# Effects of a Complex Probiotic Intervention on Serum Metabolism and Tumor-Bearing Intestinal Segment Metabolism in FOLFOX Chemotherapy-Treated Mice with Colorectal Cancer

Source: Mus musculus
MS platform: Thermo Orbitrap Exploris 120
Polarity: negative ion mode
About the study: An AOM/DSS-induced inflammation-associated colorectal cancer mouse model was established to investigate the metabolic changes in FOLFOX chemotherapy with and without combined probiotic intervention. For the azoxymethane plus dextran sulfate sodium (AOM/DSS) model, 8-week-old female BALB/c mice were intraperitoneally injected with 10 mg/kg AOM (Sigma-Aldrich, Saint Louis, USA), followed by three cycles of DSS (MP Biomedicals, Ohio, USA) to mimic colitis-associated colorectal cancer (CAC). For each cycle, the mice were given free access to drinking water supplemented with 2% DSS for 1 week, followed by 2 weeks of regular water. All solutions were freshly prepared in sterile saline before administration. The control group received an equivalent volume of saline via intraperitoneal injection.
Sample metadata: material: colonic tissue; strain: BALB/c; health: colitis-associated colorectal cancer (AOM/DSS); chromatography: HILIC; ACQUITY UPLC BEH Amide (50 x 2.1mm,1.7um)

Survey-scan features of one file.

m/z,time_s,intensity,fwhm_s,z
232.978,10,1.6e5,9,-
666.057,12,1.8e6,3,-
493.334,13,1.8e6,2,-
563.280,13,1.8e6,3,1
461.271,13,1.3e6,3,-
377.068,13,1.2e6,2,-
337.204,13,1.0e6,2,-
533.256,13,6.6e5,3,-
230.012,13,6.2e5,3,-
183.004,13,5.7e5,4,-
259.027,13,4.5e5,3,-
245.011,13,4.4e5,4,-
261.043,13,3.1e5,3,-
393.063,14,1.6e6,4,-
519.276,14,1.4e6,3,-
229.017,14,1.3e6,4,-
507.313,14,1.2e6,3,-
509.329,14,1.1e6,3,1
353.032,14,9.9e5,5,-
363.016,14,9.3e5,3,-
351.016,14,7.5e5,4,-
126.904,15,1.5e6,4,-
250.144,15,9.1e5,2,-
410.160,15,3.0e5,4,-
209.154,15,1.8e6,3,-
315.073,15,1.4e6,2,-
565.245,15,9.3e5,3,-
383.079,15,7.4e5,3,-
240.057,16,1.7e6,3,-
367.084,16,1.6e6,3,-
224.026,16,1.5e6,3,-
483.313,16,1.5e6,3,-
261.006,16,1.5e6,3,-
241.055,16,1.4e6,3,-
217.017,16,1.3e6,3,-
409.058,16,1.3e6,3,-
225.024,16,1.1e6,3,-
395.115,16,6.5e5,3,-
235.063,16,5.4e5,3,-
196.975,16,5.1e5,3,-
399.183,17,1.4e6,2,-
349.001,17,1.3e6,5,-
499.308,17,1.3e6,3,-
279.028,17,8.5e5,8,-
137.986,17,4.5e5,4,-
567.298,17,1.6e6,2,-
82.954,17,1.6e6,5,-
553.318,17,9.8e5,3,-
121.029,18,1.6e6,6,-
683.524,18,1.6e6,7,-
263.021,18,1.3e6,4,-
70.312,19,1.5e6,2,-
315.253,19,1.1e6,6,-
157.123,19,1.9e6,3,-
379.224,19,1.1e6,3,-
657.511,19,7.0e5,6,-
421.258,20,1.8e6,2,-
341.205,20,9.7e5,5,-
623.441,20,9.0e5,3,-
154.036,21,1.4e6,5,-
376.102,21,1.3e6,4,-
284.257,21,1.3e6,6,-
428.183,21,1.2e6,2,-
401.208,21,1.1e6,3,-
98.024,21,7.5e5,43,-
303.267,21,1.4e6,5,-
365.206,21,7.0e5,3,-
151.039,21,5.0e5,6,-
176.035,21,4.9e5,11,-
379.249,22,1.8e6,13,-
617.345,22,1.3e6,3,-
241.020,22,1.2e6,3,-
693.427,22,1.1e6,3,-
687.532,22,1.0e6,3,-
621.426,22,9.2e5,3,-
475.341,22,9.1e5,6,-
156.004,22,7.6e5,10,-
679.463,22,7.5e5,3,-
100.933,22,5.6e5,3,-
642.349,22,5.6e5,3,-
474.260,23,1.9e6,3,-
206.045,23,1.7e6,3,-
315.159,23,1.6e6,3,-
164.986,23,1.2e6,5,-
491.336,23,1.1e6,3,-
283.059,23,9.8e5,3,-
100.004,23,9.2e5,11,-
269.044,23,8.9e5,3,-
496.245,23,8.2e5,6,-
349.202,23,7.2e5,13,-
133.991,23,6.0e5,5,-
117.928,23,5.0e5,5,-
225.185,23,1.7e6,4,-
416.279,23,1.6e6,3,-
486.269,23,1.6e6,3,-
442.243,23,1.5e6,3,-
647.467,23,1.3e6,3,-
86.024,23,1.2e6,5,-
249.185,23,1.1e6,5,-
225.007,23,1.0e6,3,-
200.049,23,9.0e5,5,-
136.991,23,8.8e5,3,-
99.008,23,7.7e5,5,-
159.032,23,6.1e5,4,-
162.055,23,5.8e5,3,-
417.193,23,4.9e5,3,-
399.273,24,1.7e6,3,-
308.118,24,1.3e6,4,-
373.258,24,1.3e6,3,-
397.258,24,1.2e6,3,-
623.467,24,1.1e6,3,-
111.947,24,6.8e5,6,-
309.169,25,1.6e6,2,-
198.040,25,1.0e6,3,-
91.055,25,7.6e5,3,-
493.241,25,1.8e6,4,-
316.116,25,1.4e6,5,-
429.248,25,1.3e6,3,-
485.274,25,1.3e6,3,-
431.255,25,1.0e6,2,-
599.466,25,8.3e5,4,-
285.242,25,7.8e5,3,-
533.273,25,7.5e5,3,-
379.224,25,7.3e5,7,-
217.024,25,5.4e5,4,-
438.268,25,4.4e5,3,-
75.008,25,4.0e5,38,-
453.248,26,1.9e6,3,-
269.211,26,1.8e6,5,-
111.008,26,1.7e6,4,-
262.050,26,1.7e6,3,-
115.003,26,1.5e6,6,-
487.289,26,1.3e6,3,-
501.247,26,1.1e6,3,-
329.017,26,1.1e6,3,-
208.985,26,9.8e5,5,-
361.198,26,8.2e5,3,-
85.029,26,7.0e5,5,-
364.050,26,5.8e5,2,-
257.211,26,5.7e5,4,-
353.208,26,5.4e5,6,-
413.162,26,4.3e5,11,-
207.952,26,4.0e5,5,-
338.313,26,3.0e5,5,-
453.299,27,1.6e6,3,1
239.164,27,1.3e6,3,-
241.180,27,1.2e6,3,-
233.029,27,1.2e6,11,-
185.012,27,5.8e5,3,-
167.107,27,5.8e5,3,-
269.943,27,5.4e5,3,-
529.282,27,5.0e5,3,-
422.217,27,4.8e5,4,-
121.040,27,1.9e6,3,-
267.195,27,1.5e6,4,-
359.045,27,1.2e6,3,-
357.047,27,1.2e6,3,-
437.304,27,1.1e6,3,-
313.098,27,1.0e6,3,-
243.195,27,9.2e5,3,-
641.328,27,9.1e5,3,-
175.051,27,6.0e5,3,-
155.107,27,4.7e5,3,-
423.249,27,4.7e5,3,-
215.037,27,3.7e5,3,-
270.945,27,3.5e5,3,-
229.180,27,3.2e5,5,-
122.970,27,2.9e5,8,-
213.149,28,9.7e5,4,-
202.050,28,9.2e5,3,-
165.055,28,8.3e5,4,-
265.180,28,7.1e5,5,-
134.894,28,5.7e5,6,-
377.209,28,4.5e5,9,-
240.055,28,4.3e5,4,-
211.133,28,3.8e5,7,-
112.051,28,3.6e5,36,-
411.237,28,3.6e5,5,-
172.957,28,3.5e5,5,-
386.237,28,2.8e5,4,-
154.947,28,2.7e5,5,-
331.191,28,2.6e5,8,-
313.237,29,1.8e6,7,1
129.092,29,1.5e6,3,-
148.040,29,1.1e6,11,-
215.164,29,8.7e5,3,-
106.041,29,8.5e5,18,-
485.325,29,8.4e5,3,-
83.025,29,8.4e5,10,-
365.130,29,6.6e5,3,-
101.060,29,5.1e5,3,-
381.239,29,3.6e5,6,-
229.143,29,3.0e5,4,-
142.020,29,2.2e5,5,-
302.135,29,2.0e5,3,-
221.066,29,2.0e5,4,-
375.289,29,8.7e5,4,-
200.001,29,8.1e5,3,-
143.991,29,5.7e5,8,-
435.309,29,4.5e5,3,-
